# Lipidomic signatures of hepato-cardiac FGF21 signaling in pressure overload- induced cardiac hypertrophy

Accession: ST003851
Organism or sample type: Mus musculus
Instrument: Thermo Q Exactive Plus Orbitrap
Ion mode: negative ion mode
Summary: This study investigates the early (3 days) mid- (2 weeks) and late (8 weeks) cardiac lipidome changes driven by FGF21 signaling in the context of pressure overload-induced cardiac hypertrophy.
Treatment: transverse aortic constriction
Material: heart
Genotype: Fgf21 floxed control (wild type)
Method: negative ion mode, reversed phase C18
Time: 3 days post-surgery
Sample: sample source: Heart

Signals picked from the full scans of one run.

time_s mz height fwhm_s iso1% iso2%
197 866.5566 6.9e4 6 - -
200 511.2772 1.2e5 4 - -
202 222.8839 7.4e4 16 - -
207 234.8196 9.4e4 85 - -
207 256.9553 7.5e4 45 - -
211 882.5518 1.3e5 24 52 -
213 650.4412 9.4e4 7 - -
214 624.4253 3.1e5 6 34 -
225 212.9972 7.0e4 6 - -
226 314.8661 6.4e4 27 - -
226 415.2118 1.1e5 6 - -
227 446.8044 7.4e4 98 - -
228 386.2092 2.9e5 4 18 -
228 273.0170 9.4e4 14 - -
228 300.7845 9.3e4 88 34 -
229 867.5196 2.8e5 6 61 17
229 355.0203 1.2e5 14 - -
229 387.0267 8.9e4 10 - -
229 456.8331 8.6e4 48 - -
229 212.9974 8.5e4 10 - -
229 245.0043 7.1e4 48 - -
229 428.1879 6.7e4 5 - -
229 412.1929 2.3e5 6 23 -
229 511.2772 1.7e5 5 - -
229 526.1701 1.1e5 6 - -
229 323.0139 1.1e5 15 - -
229 242.9057 9.8e4 57 - -
229 401.0058 7.5e4 11 - -
229 491.7839 6.7e4 8 - -
229 673.0518 6.4e4 9 - -
230 337.0300 9.4e4 10 - -
230 469.0296 8.5e4 11 - -
231 437.0234 7.3e4 12 - -
231 533.0422 6.7e4 8 - -
232 806.5358 8.2e4 6 - -
232 409.2058 1.2e5 5 - -
234 870.5305 9.1e4 7 44 -
242 197.8558 8.9e4 52 - -
242 854.5352 7.7e4 7 63 -
243 882.5516 8.4e4 9 53 -
244 793.5039 1.4e5 8 54 -
244 866.5568 6.8e4 22 - -
246 867.5198 1.9e5 5 44 15
246 843.5196 1.2e5 7 58 -
247 220.8869 1.4e5 3 - -
247 222.8840 9.7e4 3 - -
248 854.4995 1.4e5 8 59 24
248 819.5200 9.0e4 6 - -
248 346.1780 7.3e4 5 - -
251 217.8777 1.2e5 110 - -
251 277.8749 1.1e5 55 - -
253 880.5151 2.1e5 11 - -
253 764.4672 1.7e5 7 56 -
256 778.5041 6.4e4 15 - -
257 896.5467 2.5e5 7 56 18
257 299.7767 7.2e4 98 - -
257 212.9974 6.5e4 26 - -
258 324.8948 6.5e4 103 - -
261 830.4994 1.1e5 13 - -
263 831.5034 8.0e4 16 - -
264 881.5200 2.3e5 8 48 19
264 855.5040 8.4e4 7 - -
265 869.5356 7.0e4 7 - -
267 817.5040 1.6e5 6 60 -
267 243.8992 1.2e5 117 - -
267 910.5834 7.9e4 13 46 -
267 793.5040 6.9e4 7 - -
268 821.5911 9.0e4 6 59 -
268 690.4514 7.6e4 6 50 -
269 856.5143 7.6e4 13 - -
270 795.5199 7.4e4 8 - -
271 808.4933 2.1e5 6 46 -
271 200.8508 1.9e5 110 - -
271 219.8323 1.8e5 110 - -
271 283.7818 1.1e5 60 - -
271 717.4723 1.0e5 7 51 -
271 417.8765 9.0e4 50 - -
271 212.9973 7.2e4 10 - -
273 882.5515 1.2e5 7 - -
273 857.5197 2.1e5 8 54 -
274 212.9973 7.2e4 9 - -
275 244.8971 1.3e5 109 - -
275 772.5147 6.6e4 13 - -
278 761.5462 1.9e5 7 40 -
279 652.4571 3.0e5 7 32 -
279 804.5199 6.5e4 20 - -
279 190.8583 9.6e4 118 - -
281 227.9066 7.6e4 93 - -
282 402.8814 1.2e5 57 28 -
282 322.7983 9.2e4 38 - -
284 743.4882 2.1e5 10 41 -
284 349.8173 1.2e5 56 - -
284 216.8455 8.1e4 44 - -
284 324.7953 6.6e4 26 - -
285 938.5937 1.8e5 7 74 -
285 359.8462 1.5e5 29 - -
285 1071.4920 1.2e5 7 58 -
285 860.5460 1.0e5 8 - -
285 230.9883 8.2e4 8 - -
285 499.0211 7.4e4 12 - -
285 332.8274 1.8e5 28 - -
285 334.8244 6.8e4 10 - -
285 1070.4926 6.5e4 8 - -
287 245.0042 8.7e4 15 - -
287 933.4234 6.5e4 6 74 -
287 358.8484 8.1e4 34 - -
287 243.9135 6.8e4 29 - -
288 898.5621 2.3e5 7 46 -
288 229.8612 1.3e5 63 - -
289 894.5676 1.0e5 8 62 -
289 832.5513 7.1e4 15 - -
291 834.5306 1.4e5 9 - -
291 212.9974 1.1e5 21 - -
292 795.5195 1.8e5 7 53 -
293 762.5094 9.5e4 16 - -
293 835.5340 7.8e4 9 - -
293 936.5081 7.7e4 8 64 -
293 825.5395 1.9e5 5 - -
293 970.4614 1.0e5 7 - -
294 971.4603 1.5e5 8 64 -
294 301.9559 1.3e5 26 - -
295 769.5035 3.1e5 8 45 -
296 249.0155 7.7e4 56 - -
296 183.8551 7.5e4 23 - -
296 230.9882 7.2e4 6 - -
297 821.5357 1.2e5 8 - -
297 806.5358 9.5e4 29 - -
297 183.9162 7.0e4 38 - -
298 856.5510 2.9e5 7 54 -
298 722.4989 1.4e5 7 39 -
299 287.9039 2.2e5 74 - -
301 226.9943 1.4e5 106 - -
301 245.0041 8.7e4 10 - -
301 894.4814 6.7e4 7 - -
302 561.0371 9.3e4 99 - -
302 772.4945 8.2e4 7 - -
302 257.0053 9.1e4 28 - -
302 399.0269 8.0e4 44 - -
302 331.0030 7.5e4 40 - -
302 750.5491 7.2e4 7 - -
303 230.9881 1.1e5 5 - -
303 395.0153 7.3e4 50 - -
304 180.9723 1.2e5 44 - -
304 264.9910 7.0e4 50 - -
304 871.4445 7.0e4 5 - -
304 789.5275 6.7e4 4 - -
304 1047.4921 6.5e4 6 83 -
304 341.8579 3.0e5 19 - -
304 804.4986 1.9e5 7 54 -
304 314.8610 1.1e5 17 - -
304 252.9905 8.0e4 22 - -
304 716.4672 6.7e4 20 - -
305 749.5457 1.2e5 7 - -
305 334.8243 6.7e4 16 - -
306 806.4986 2.6e5 13 59 16
306 858.5661 1.2e5 13 72 -
306 392.8385 6.6e4 9 - -
306 356.9081 6.4e4 17 - -
306 810.5092 2.4e5 7 52 -
306 259.0010 1.8e5 69 - -
306 860.5461 1.5e5 7 68 -
307 760.4931 3.2e5 7 40 -
307 343.8534 1.2e5 21 - -
307 244.9852 8.9e4 33 - -
307 298.8658 6.9e4 17 - -
307 778.5037 6.6e4 10 - -
308 298.9963 6.8e4 30 - -
308 996.4766 1.8e5 10 - -
309 962.5231 1.5e5 11 68 -
309 473.0052 7.7e4 43 - -
310 916.5337 1.4e5 9 50 -
310 788.5255 1.4e5 6 47 -
310 180.9883 1.1e5 53 - -
310 838.5175 1.0e5 9 48 -
310 230.9882 9.7e4 7 - -
310 786.5090 7.3e4 9 - -
311 431.0330 6.5e4 36 - -
311 218.9880 1.5e5 265 - -
311 429.0370 9.2e4 80 - -
311 171.0063 7.7e4 75 - -
311 381.0199 6.3e4 7 - -
312 908.5826 2.7e5 7 51 23
313 748.5140 2.0e5 12 - -
313 266.9899 7.8e4 66 - -
314 283.0013 1.4e5 118 - -
314 230.9875 8.4e4 4 - -
314 212.9973 1.0e5 11 - -
314 483.0088 8.0e4 79 - -
314 217.0087 7.9e4 87 - -
315 749.5178 1.2e5 11 - -
315 365.0048 7.6e4 20 - -
315 297.1628 7.5e4 13 - -
315 260.9991 7.5e4 20 - -
315 587.0153 6.8e4 22 - -
315 609.0384 6.7e4 45 - -
316 340.8601 1.7e5 19 - -
316 405.0173 1.1e5 30 - -
316 245.0039 1.1e5 9 - -
316 469.0296 1.1e5 54 - -
316 547.0216 9.8e4 72 - -
